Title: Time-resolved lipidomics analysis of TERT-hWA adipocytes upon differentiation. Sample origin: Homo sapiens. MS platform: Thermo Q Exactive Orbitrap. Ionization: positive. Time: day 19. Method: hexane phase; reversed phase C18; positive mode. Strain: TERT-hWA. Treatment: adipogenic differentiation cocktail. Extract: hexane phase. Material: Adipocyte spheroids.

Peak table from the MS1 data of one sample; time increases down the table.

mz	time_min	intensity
362.7594	29.30	6.2e4
311.2947	29.30	5.6e4
458.8441	29.30	5.5e4
371.1015	29.30	4.8e4
279.1940	29.30	4.7e4
258.2068	29.30	4.5e4
356.3891	29.30	4.4e4
402.3581	29.34	6.5e4
468.8725	29.34	4.8e4
702.5366	29.34	4.4e4
701.2558	29.34	4.0e4
363.3108	29.38	5.2e4
307.2251	29.38	4.8e4
317.1942	29.38	4.8e4
309.1312	29.38	4.6e4
296.2072	29.43	8.6e4
281.1364	29.43	6.0e4
311.2203	29.43	5.6e4
311.1844	29.43	5.2e4
368.2645	29.43	4.6e4
265.2165	29.52	1.4e5
252.1889	29.52	1.3e5
327.1784	29.52	5.3e4
330.0088	29.56	2.2e5
336.5680	29.56	7.9e4
462.1471	29.56	6.6e4
434.7806	29.56	6.0e4
341.2670	29.56	4.4e4
497.3979	29.60	7.6e4
478.9273	29.60	4.4e4
261.2427	29.65	1.1e5
257.0998	29.65	6.3e4
272.2224	29.65	4.7e4
409.9182	29.65	4.7e4
369.2976	29.65	3.8e4
331.2233	29.69	8.4e4
316.2121	29.69	5.5e4
504.8500	29.69	4.8e4
257.2114	29.69	4.6e4
262.1653	29.73	6.5e4
325.2925	29.73	5.1e4
651.8669	29.73	4.7e4
432.2812	29.73	4.7e4
343.1732	29.73	4.3e4
335.2214	29.78	1.1e5
308.9405	29.78	1.0e5
293.2095	29.78	7.0e4
761.2214	29.78	5.6e4
260.1496	29.78	5.5e4
751.5628	29.78	5.2e4
590.5522	29.78	4.4e4
402.3580	29.78	4.3e4
309.1677	29.82	5.3e4
368.2646	29.82	4.9e4
291.1941	29.82	4.7e4
385.1835	29.82	4.6e4
672.5261	29.82	4.1e4
414.1835	29.86	5.6e4
377.2689	29.86	4.9e4
493.4451	29.86	4.6e4
409.3724	29.91	8.1e4
429.8438	29.91	5.8e4
366.2643	29.95	1.0e5
419.3521	29.95	5.5e4
416.3740	29.95	5.0e4
341.1943	29.95	4.3e4
277.1782	30.00	6.0e4
317.1361	30.00	5.0e4
390.8562	30.00	4.6e4
330.1701	30.00	4.3e4
338.2691	30.04	1.2e5
666.6876	30.04	4.7e4
267.2687	30.04	3.7e4
465.3776	30.08	5.5e4
468.8725	30.08	5.2e4
488.3956	30.13	4.8e4
557.4460	30.17	6.3e4
415.3167	30.17	5.0e4
326.3421	30.17	4.9e4
520.4370	30.17	4.5e4
283.2263	30.21	7.3e4
257.1750	30.21	5.6e4
594.6023	30.21	5.3e4
751.5626	30.21	5.3e4
363.2316	30.21	4.4e4
540.4477	30.26	1.8e5
400.8847	30.26	6.0e4
422.2902	30.26	5.8e4
305.1723	30.26	5.3e4
311.2202	30.26	5.0e4
290.1602	30.26	4.6e4
374.3267	30.26	4.5e4
336.2021	30.30	5.2e4
361.8564	30.30	4.9e4
377.2692	30.30	4.2e4
614.4844	30.35	1.7e5
470.3335	30.39	5.4e4
585.3762	30.39	4.9e4
356.3888	30.39	4.4e4
381.1891	30.39	4.1e4
379.2529	30.44	4.8e4
279.1941	30.44	4.4e4
265.1801	30.48	1.0e5
295.2121	30.48	7.3e4
615.4879	30.48	6.3e4
458.8441	30.48	5.1e4
429.3194	30.48	4.5e4
273.1097	30.48	4.0e4
308.2072	30.52	6.2e4
555.1773	30.52	4.9e4
310.2007	30.52	4.8e4
343.1732	30.52	4.7e4
571.4342	30.52	4.2e4
406.7859	30.57	5.4e4
592.8219	30.57	5.4e4
332.0058	30.62	7.7e4
349.2370	30.62	5.4e4
336.5681	30.62	5.1e4
258.1704	30.62	5.0e4
416.3743	30.62	4.8e4
497.8314	30.62	4.4e4
301.9882	30.62	4.1e4
391.1076	30.66	8.6e4
365.3459	30.66	4.0e4
773.2753	30.70	6.0e4
384.3473	30.70	4.8e4
585.4769	30.70	4.3e4
700.2555	30.75	1.1e5
536.8034	30.75	6.6e4
371.1017	30.75	4.6e4
294.1550	30.79	1.5e5
288.2254	30.79	9.4e4
425.9069	30.79	6.8e4
266.8500	30.79	5.6e4
325.2925	30.79	4.9e4
434.7807	30.84	6.3e4
606.7876	30.84	5.8e4
327.1418	30.88	8.9e4
497.4249	30.88	6.9e4
594.6027	30.88	4.6e4
672.5260	30.88	4.4e4
555.4664	30.92	7.5e4
304.1757	30.92	6.0e4
323.1469	30.92	6.0e4
341.2672	30.92	4.4e4
468.8156	30.97	7.5e4
524.8346	30.97	6.5e4
419.3522	30.97	4.5e4
425.2153	31.01	1.1e5
285.1312	31.01	9.0e4
470.2463	31.01	7.8e4
338.2323	31.01	7.7e4
454.2932	31.01	6.1e4
342.8690	31.06	2.1e5
363.3110	31.06	5.0e4
421.8889	31.06	4.7e4
666.6880	31.06	4.3e4
281.1734	31.10	1.6e5
400.8279	31.10	1.0e5
563.8221	31.10	6.8e4
485.3596	31.10	5.6e4
281.2107	31.10	4.3e4
415.3164	31.10	4.2e4
275.2584	31.14	2.1e5
252.9975	31.14	1.2e5
686.4399	31.14	1.1e5
311.1470	31.14	9.6e4
455.3138	31.14	7.7e4
325.1628	31.14	6.6e4
276.2173	31.14	6.1e4
311.2947	31.14	5.5e4
293.1363	31.14	4.9e4
362.2272	31.14	4.7e4
389.3464	31.14	4.5e4
493.4451	31.14	4.2e4
290.1602	31.19	4.6e4
601.4720	31.19	4.5e4
284.2222	31.19	4.3e4
299.1469	31.23	1.3e5
366.2527	31.23	6.1e4
371.1015	31.23	4.8e4
291.9625	31.23	4.5e4
295.1156	31.28	5.5e4
378.2127	31.28	5.4e4
274.1885	31.28	5.3e4
497.8313	31.28	5.2e4
304.3002	31.28	5.2e4
377.2689	31.28	4.3e4
699.7968	31.28	4.2e4
442.3028	31.32	9.9e4
470.8126	31.32	8.3e4
463.1315	31.32	5.6e4
458.8442	31.32	4.7e4
736.5435	31.32	4.6e4
761.2211	31.32	4.0e4
552.1975	31.36	9.7e4
326.3421	31.36	5.4e4
493.8945	31.36	5.4e4
585.3762	31.36	5.2e4
495.8345	31.41	8.0e4
